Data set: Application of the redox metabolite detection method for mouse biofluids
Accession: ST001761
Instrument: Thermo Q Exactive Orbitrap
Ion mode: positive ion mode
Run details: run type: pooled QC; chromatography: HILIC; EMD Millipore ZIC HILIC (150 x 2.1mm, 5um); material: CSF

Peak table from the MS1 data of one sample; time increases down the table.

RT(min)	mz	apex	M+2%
18.63	117.070	1.9e4	-
18.63	327.077	1.3e4	-
18.65	438.840	4.3e4	-
18.65	137.060	1.8e4	-
18.65	137.132	1.6e4	-
18.65	150.128	1.6e4	-
18.68	412.850	2.8e4	-
18.68	177.112	2.8e4	-
18.68	195.138	2.1e4	-
18.68	166.046	1.9e4	-
18.68	198.112	1.6e4	-
18.68	158.081	1.5e4	-
18.68	283.225	1.5e4	-
18.70	274.959	1.8e4	-
18.70	109.065	1.7e4	-
18.70	117.102	1.6e4	-
18.70	149.096	1.5e4	-
18.70	215.128	1.3e4	-
18.70	124.112	1.2e4	-
18.70	202.068	1.2e4	-
18.73	98.984	3.7e4	-
18.73	178.956	2.2e4	-
18.73	453.902	2.0e4	-
18.73	107.085	1.9e4	-
18.73	280.911	1.6e4	-
18.75	360.863	2.8e4	-
18.75	374.866	2.0e4	-
18.75	311.164	1.8e4	-
18.75	833.240	1.8e4	-
18.75	434.831	1.7e4	-
18.75	832.237	1.6e4	-
18.78	322.905	2.4e4	-
18.78	535.264	1.6e4	-
18.78	220.198	1.3e4	-
18.78	159.157	1.3e4	-
18.83	156.149	2.1e4	-
18.83	448.363	2.1e4	-
18.83	179.128	1.9e4	-
18.83	143.070	1.8e4	-
18.83	194.154	1.6e4	-
18.83	255.231	1.6e4	-
18.83	353.917	1.5e4	-
18.85	98.984	3.6e4	-
18.85	188.129	2.7e4	-
18.85	222.946	2.0e4	-
18.85	155.070	1.8e4	-
18.85	390.877	1.6e4	-
18.85	298.959	1.5e4	-
18.85	131.162	1.4e4	-
18.88	116.016	1.9e4	-
18.88	235.154	1.6e4	-
18.88	173.017	1.4e4	-
18.88	187.945	1.2e4	-
18.90	340.915	3.8e4	-
18.90	156.102	2.2e4	-
18.90	221.074	2.0e4	-
18.90	164.930	1.8e4	-
18.90	337.940	1.7e4	-
18.90	121.065	1.5e4	-
18.90	143.081	1.3e4	-
18.90	96.044	1.2e4	-
18.93	195.983	3.2e4	-
18.93	298.922	2.4e4	-
18.93	166.107	2.2e4	-
18.93	416.871	2.1e4	-
18.93	212.164	2.0e4	-
18.93	210.170	1.9e4	-
18.93	698.252	1.6e4	-
18.93	116.002	1.6e4	-
18.95	422.864	5.8e4	-
18.95	200.951	2.7e4	-
18.95	199.133	2.4e4	-
18.95	140.107	2.1e4	-
18.95	440.874	2.0e4	-
18.95	197.117	2.0e4	-
18.95	141.127	1.8e4	-
18.95	112.076	1.8e4	-
18.95	398.871	1.2e4	-
18.98	142.005	2.6e4	-
18.98	155.047	2.0e4	-
18.98	173.081	1.7e4	-
18.98	133.065	1.5e4	-
18.98	211.096	1.0e4	-
19.00	338.894	2.4e4	-
19.00	198.962	1.8e4	-
19.00	240.096	1.7e4	-
19.00	251.164	1.5e4	-
19.00	201.112	1.4e4	-
19.03	260.912	2.6e4	-
19.03	133.101	2.5e4	-
19.03	440.837	2.2e4	-
19.03	460.822	1.9e4	-
19.03	314.146	1.9e4	-
19.03	284.294	1.7e4	-
19.03	150.128	1.5e4	-
19.03	170.154	1.3e4	-
19.05	400.856	5.3e4	-
19.05	237.169	2.3e4	-
19.05	144.043	2.0e4	-
19.05	188.941	1.8e4	-
19.05	462.856	1.7e4	-
19.08	300.897	4.4e4	-
19.08	126.091	2.2e4	-
19.08	240.142	1.9e4	-
19.08	528.828	1.9e4	-
19.08	193.159	1.6e4	-
19.10	384.879	3.3e4	-
19.10	202.933	3.2e4	-
19.10	422.838	2.5e4	-
19.10	466.828	2.5e4	-
19.10	266.914	2.2e4	-
19.10	144.102	1.9e4	-
19.10	114.111	1.8e4	-
19.10	129.066	1.8e4	-
19.10	406.887	1.8e4	-
19.10	213.148	1.4e4	-
19.13	366.868	3.6e4	-
19.13	202.068	2.2e4	-
19.13	428.843	2.0e4	-
19.13	185.184	1.9e4	-
19.13	96.081	1.7e4	-
19.13	224.185	1.6e4	-
19.13	327.077	1.4e4	-
19.16	280.911	3.4e4	-
19.16	214.939	2.9e4	-
19.16	200.201	2.2e4	-
19.16	140.107	2.1e4	-
19.16	91.054	2.0e4	-
19.16	572.791	1.9e4	-
19.16	150.091	1.7e4	-
19.16	280.935	1.4e4	-
19.18	284.920	5.6e4	-
19.18	240.930	4.9e4	-
19.18	388.850	3.5e4	-
19.18	348.878	3.0e4	-
19.18	280.923	2.9e4	-
19.18	412.866	2.8e4	-
19.18	262.912	2.5e4	-
19.18	534.812	2.2e4	-
19.18	472.833	2.0e4	-
19.18	406.861	2.0e4	-
19.21	306.902	5.2e4	-
19.21	346.894	4.5e4	-
19.21	132.102	3.1e4	-
19.21	163.112	2.9e4	-
19.21	736.738	2.7e4	-
19.21	494.815	2.4e4	-
19.21	220.956	2.2e4	-
19.21	538.806	2.1e4	-
19.21	644.769	1.9e4	-
19.21	179.128	1.4e4	-
19.23	378.904	5.7e4	-
19.23	358.880	4.4e4	-
19.23	398.872	3.7e4	-
19.26	121.086	2.2e4	-
19.26	125.107	2.1e4	-
19.26	462.819	1.8e4	-
19.28	478.837	3.8e4	-
19.28	356.855	3.7e4	-
19.28	250.050	3.3e4	-
19.28	464.843	3.2e4	-
19.28	676.770	3.2e4	-
19.28	332.005	2.7e4	-
19.28	169.133	2.6e4	-
19.28	332.900	2.6e4	-
19.28	145.019	2.3e4	-
19.28	405.299	2.2e4	-
19.28	157.086	1.6e4	-
19.31	443.837	3.1e4	-
19.31	570.807	3.0e4	-
19.31	316.904	2.6e4	-
19.31	485.828	2.3e4	-
19.31	220.198	1.7e4	-
19.33	717.765	2.9e4	-
19.33	396.848	2.7e4	-
19.33	557.246	2.4e4	-
19.33	195.138	2.2e4	-
19.33	548.808	1.7e4	-
19.33	247.226	1.7e4	-
19.33	124.097	1.6e4	-
19.36	692.748	3.4e4	-
19.36	615.796	3.0e4	-
19.36	758.720	3.0e4	-
19.36	664.783	1.9e4	-
19.38	524.835	5.0e4	-
19.38	133.065	1.9e4	-
19.41	794.754	4.1e4	-
19.41	549.802	3.6e4	-
19.41	128.947	3.5e4	-
19.41	550.217	2.0e4	-
19.41	780.751	1.8e4	-
19.43	539.162	2.1e4	-
19.43	165.091	1.8e4	-
19.43	126.091	1.7e4	-
19.46	774.742	4.2e4	-
19.46	806.729	3.0e4	-
19.46	827.727	2.7e4	-
19.46	934.677	2.4e4	-
19.46	136.076	2.4e4	-
19.46	288.195	2.4e4	-
